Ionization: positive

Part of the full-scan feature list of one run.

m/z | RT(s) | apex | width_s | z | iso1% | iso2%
602.513 | 1059 | 4.1e1 | 7 | - | - | -
563.482 | 1059 | 3.0e1 | 2 | - | - | -
598.575 | 1059 | 2.3e1 | 3 | - | - | -
771.800 | 1059 | 2.0e1 | 4 | - | - | -
595.442 | 1059 | 1.6e1 | 5 | - | - | -
564.516 | 1059 | 5.5e1 | 5 | - | - | -
1246.666 | 1059 | 3.7e1 | 3 | - | - | -
633.573 | 1059 | 3.1e1 | 3 | - | - | -
1045.660 | 1059 | 2.8e1 | 4 | - | - | -
496.451 | 1059 | 2.1e1 | 3 | - | - | -
902.634 | 1059 | 1.8e1 | 10 | - | - | -
591.513 | 1060 | 4.1e1 | 4 | - | - | -
651.610 | 1060 | 3.4e1 | 5 | - | - | -
1314.632 | 1060 | 3.3e1 | 8 | - | - | -
1346.588 | 1060 | 2.6e1 | 8 | - | - | -
624.589 | 1060 | 6.0e1 | 6 | - | - | -
802.724 | 1060 | 5.7e1 | 13 | - | - | -
605.857 | 1060 | 5.6e1 | 12 | - | - | -
647.565 | 1060 | 4.1e1 | 10 | - | - | -
625.612 | 1060 | 2.2e1 | 4 | - | - | -
1074.660 | 1061 | 4.2e1 | 5 | - | - | -
728.631 | 1061 | 2.1e1 | 4 | - | - | -
877.780 | 1061 | 6.2e1 | 9 | - | - | -
734.739 | 1061 | 5.6e1 | 4 | 1 | 38 | -
1013.753 | 1061 | 4.6e1 | 6 | - | - | -
1382.620 | 1061 | 3.0e1 | 6 | - | - | -
712.612 | 1061 | 2.2e1 | 4 | - | - | -
1007.684 | 1061 | 2.0e1 | 3 | - | - | -
521.444 | 1061 | 1.8e1 | 4 | - | - | -
1482.546 | 1061 | 1.7e1 | 4 | - | - | -
1008.702 | 1061 | 1.5e1 | 2 | - | - | -
1110.705 | 1062 | 6.9e1 | 7 | - | - | -
638.593 | 1062 | 6.0e1 | 5 | - | - | -
1013.741 | 1062 | 4.4e1 | 5 | - | - | -
562.502 | 1062 | 4.3e1 | 4 | - | - | -
1006.661 | 1062 | 4.2e1 | 9 | - | - | -
619.549 | 1062 | 4.2e1 | 6 | - | - | -
609.412 | 1062 | 4.2e1 | 3 | - | - | -
822.464 | 1062 | 3.9e1 | 5 | - | - | -
1043.705 | 1062 | 2.9e1 | 5 | - | - | -
1217.680 | 1062 | 2.9e1 | 3 | - | - | -
909.713 | 1062 | 2.4e1 | 7 | - | - | -
703.804 | 1062 | 2.3e1 | 6 | - | - | -
572.463 | 1062 | 2.0e1 | 4 | - | - | -
741.822 | 1062 | 6.7e1 | 8 | - | - | -
596.567 | 1062 | 6.6e1 | 14 | - | - | -
632.563 | 1062 | 6.6e1 | 11 | - | - | -
666.761 | 1062 | 4.7e1 | 4 | - | - | -
676.615 | 1062 | 4.6e1 | 4 | - | - | -
579.529 | 1062 | 4.3e1 | 10 | - | - | -
686.606 | 1062 | 3.7e1 | 5 | - | - | -
1074.648 | 1062 | 3.6e1 | 6 | - | - | -
534.464 | 1062 | 3.2e1 | 7 | - | - | -
977.686 | 1062 | 3.0e1 | 4 | - | - | -
508.445 | 1062 | 2.6e1 | 5 | - | - | -
841.732 | 1062 | 2.6e1 | 6 | - | - | -
646.575 | 1063 | 6.2e1 | 9 | - | - | -
809.798 | 1063 | 6.1e1 | 10 | - | - | -
1142.647 | 1063 | 4.3e1 | 8 | - | - | -
702.617 | 1063 | 4.2e1 | 5 | - | - | -
1081.731 | 1063 | 3.5e1 | 8 | - | - | -
601.504 | 1063 | 3.0e1 | 6 | - | - | -
718.651 | 1063 | 2.6e1 | 5 | - | - | -
1421.683 | 1063 | 2.5e1 | 7 | - | - | -
571.453 | 1063 | 2.3e1 | 5 | - | - | -
1353.634 | 1063 | 1.8e1 | 7 | - | - | -
600.505 | 1063 | 3.7e1 | 10 | - | - | -
675.608 | 1063 | 3.6e1 | 5 | - | - | -
1285.659 | 1063 | 3.4e1 | 5 | - | - | -
1149.703 | 1063 | 3.4e1 | 7 | - | - | -
549.475 | 1063 | 2.9e1 | 4 | - | - | -
541.522 | 1063 | 2.4e1 | 6 | - | - | -
518.440 | 1063 | 1.7e1 | 4 | - | - | -
555.539 | 1063 | 1.7e1 | 4 | - | - | -
552.510 | 1064 | 6.2e1 | 7 | - | - | -
945.760 | 1064 | 4.8e1 | 9 | - | - | -
703.816 | 1064 | 2.6e1 | 5 | - | - | -
1045.681 | 1064 | 2.3e1 | 2 | - | - | -
635.827 | 1064 | 1.9e1 | 5 | - | - | -
1014.748 | 1064 | 1.7e1 | 5 | - | - | -
537.880 | 1064 | 6.9e1 | 9 | - | - | -
590.515 | 1064 | 5.6e1 | 7 | - | - | -
870.708 | 1064 | 5.4e1 | 5 | - | - | -
536.487 | 1064 | 4.4e1 | 6 | - | - | -
546.464 | 1064 | 3.2e1 | 7 | - | - | -
431.894 | 1064 | 2.8e1 | 5 | - | - | -
496.456 | 1064 | 2.5e1 | 4 | - | - | -
618.552 | 1065 | 7.0e1 | 5 | - | - | -
582.546 | 1065 | 6.3e1 | 7 | - | - | -
574.484 | 1065 | 4.6e1 | 10 | - | - | -
560.480 | 1065 | 3.9e1 | 7 | - | - | -
129.989 | 1065 | 3.6e1 | 4 | - | - | -
508.457 | 1065 | 3.1e1 | 10 | - | - | -
670.578 | 1065 | 2.7e1 | 4 | - | - | -
526.513 | 1065 | 2.4e1 | 5 | - | - | -
598.784 | 1065 | 2.1e1 | 5 | - | - | -
622.583 | 1065 | 7.6e1 | 5 | - | - | -
550.495 | 1065 | 6.7e1 | 6 | - | - | -
595.552 | 1065 | 4.6e1 | 4 | - | - | -
548.482 | 1065 | 4.4e1 | 6 | - | - | -
666.781 | 1065 | 3.6e1 | 4 | - | - | -
551.506 | 1065 | 3.3e1 | 4 | - | - | -
573.471 | 1065 | 3.2e1 | 7 | - | - | -
511.463 | 1065 | 1.8e1 | 6 | - | - | -
648.600 | 1066 | 7.1e1 | 8 | 1 | 54 | 102
566.522 | 1066 | 7.1e1 | 6 | - | - | -
662.599 | 1066 | 6.5e1 | 4 | - | - | -
564.508 | 1066 | 6.0e1 | 3 | - | - | -
562.492 | 1066 | 5.7e1 | 7 | - | - | -
633.573 | 1066 | 4.5e1 | 6 | - | - | -
642.557 | 1066 | 4.0e1 | 13 | - | - | -
273.158 | 1066 | 3.6e1 | 4 | - | - | -
684.581 | 1066 | 3.6e1 | 5 | - | - | -
484.462 | 1066 | 1.9e1 | 3 | - | - | -
538.496 | 1067 | 5.5e1 | 5 | - | - | -
588.514 | 1067 | 4.7e1 | 6 | - | - | -
603.517 | 1067 | 4.3e1 | 6 | - | - | -
581.547 | 1067 | 3.9e1 | 6 | - | - | -
413.250 | 1067 | 3.7e1 | 7 | - | - | -
771.762 | 1067 | 2.4e1 | 4 | - | - | -
545.448 | 1067 | 1.8e1 | 5 | - | - | -
582.559 | 1067 | 5.7e1 | 4 | - | - | -
621.577 | 1067 | 4.3e1 | 2 | - | - | -
565.514 | 1067 | 4.1e1 | 9 | - | - | -
591.523 | 1067 | 3.9e1 | 9 | - | - | -
656.554 | 1067 | 3.6e1 | 3 | - | - | -
689.639 | 1067 | 3.1e1 | 5 | - | - | -
703.627 | 1067 | 2.5e1 | 5 | - | - | -
592.538 | 1068 | 7.1e1 | 14 | - | - | -
616.537 | 1068 | 5.2e1 | 14 | - | - | -
663.617 | 1068 | 4.6e1 | 14 | - | - | -
539.167 | 1069 | 6.1e1 | 2 | - | - | -
408.773 | 1069 | 3.9e1 | 3 | - | - | -
547.166 | 1069 | 3.6e1 | 2 | - | - | -
102.513 | 1070 | 6.2e1 | 2 | - | - | -
137.968 | 1070 | 4.9e1 | 4 | - | - | -
117.965 | 1070 | 4.6e1 | 4 | - | - | -
301.875 | 1070 | 4.1e1 | 3 | - | - | -
195.995 | 1070 | 2.1e1 | 4 | - | - | -
449.243 | 1070 | 5.0e1 | 3 | - | - | -
244.881 | 1070 | 4.5e1 | 3 | - | - | -
422.763 | 1070 | 3.2e1 | 3 | - | - | -
217.858 | 1071 | 2.7e1 | 3 | - | - | -
130.010 | 1071 | 4.5e1 | 7 | - | - | -
163.987 | 1071 | 2.7e1 | 8 | - | - | -
147.972 | 1071 | 2.3e1 | 4 | - | - | -
165.983 | 1072 | 7.4e1 | 4 | - | - | -
458.712 | 1072 | 3.4e1 | 4 | - | - | -
426.748 | 1072 | 2.8e1 | 4 | - | - | -
520.685 | 1072 | 2.4e1 | 6 | - | - | -
354.815 | 1073 | 5.0e1 | 4 | - | - | -
425.739 | 1073 | 4.7e1 | 4 | - | - | -
239.884 | 1073 | 6.4e1 | 4 | - | - | -
259.878 | 1073 | 4.3e1 | 4 | - | - | -
174.959 | 1073 | 4.1e1 | 4 | - | - | -
446.698 | 1073 | 3.3e1 | 5 | - | - | -
211.896 | 1073 | 2.0e1 | 4 | - | - | -
475.679 | 1073 | 1.4e1 | 4 | - | - | -
529.641 | 1073 | 1.4e1 | 4 | - | - | -
131.933 | 1074 | 5.9e1 | 3 | - | - | -
283.903 | 1074 | 2.6e1 | 4 | - | - | -
358.794 | 1074 | 3.9e1 | 3 | - | - | -
126.973 | 1074 | 3.1e1 | 4 | - | - | -
359.804 | 1074 | 1.7e1 | 4 | - | - | -
145.935 | 1075 | 5.0e1 | 8 | - | - | -
117.939 | 1075 | 2.6e1 | 22 | - | - | -
125.970 | 1075 | 2.2e1 | 4 | - | - | -
224.984 | 1075 | 1.4e1 | 3 | - | - | -
109.024 | 1075 | 1.9e1 | 10 | - | - | -
147.970 | 1076 | 6.0e1 | 13 | - | - | -
139.970 | 1076 | 5.9e1 | 4 | - | - | -
453.753 | 1076 | 4.7e1 | 7 | - | - | -
169.977 | 1076 | 6.7e1 | 12 | - | - | -
408.767 | 1076 | 5.0e1 | 14 | - | - | -
259.881 | 1076 | 4.4e1 | 9 | - | - | -
494.784 | 1076 | 2.5e1 | 3 | - | - | -
127.969 | 1076 | 1.8e1 | 4 | - | - | -
275.880 | 1077 | 4.8e1 | 4 | - | - | -
126.966 | 1077 | 4.1e1 | 2 | - | - | -
110.524 | 1077 | 3.5e1 | 12 | - | - | -
512.782 | 1077 | 2.2e1 | 5 | - | - | -
151.949 | 1077 | 2.0e1 | 2 | - | - | -
159.968 | 1077 | 7.0e1 | 23 | - | - | -
171.993 | 1077 | 6.6e1 | 14 | - | - | -
112.964 | 1077 | 5.4e1 | 20 | - | - | -
262.852 | 1077 | 2.6e1 | 4 | - | - | -
183.981 | 1078 | 2.8e1 | 7 | - | - | -
131.972 | 1078 | 2.2e1 | 8 | - | - | -
146.979 | 1079 | 2.4e1 | 8 | - | - | -
142.966 | 1079 | 6.3e1 | 8 | - | - | -
185.918 | 1079 | 2.4e1 | 5 | - | - | -
416.731 | 1080 | 1.4e1 | 5 | - | - | -
236.940 | 1080 | 2.3e1 | 5 | - | - | -
385.810 | 1080 | 2.3e1 | 3 | - | - | -
415.731 | 1080 | 2.0e1 | 4 | - | - | -
276.885 | 1080 | 1.7e1 | 4 | - | - | -
206.426 | 1080 | 1.4e1 | 4 | - | - | -
193.919 | 1081 | 7.1e1 | 22 | - | - | -
114.971 | 1081 | 6.5e1 | 14 | - | - | -
334.856 | 1081 | 5.7e1 | 13 | - | - | -
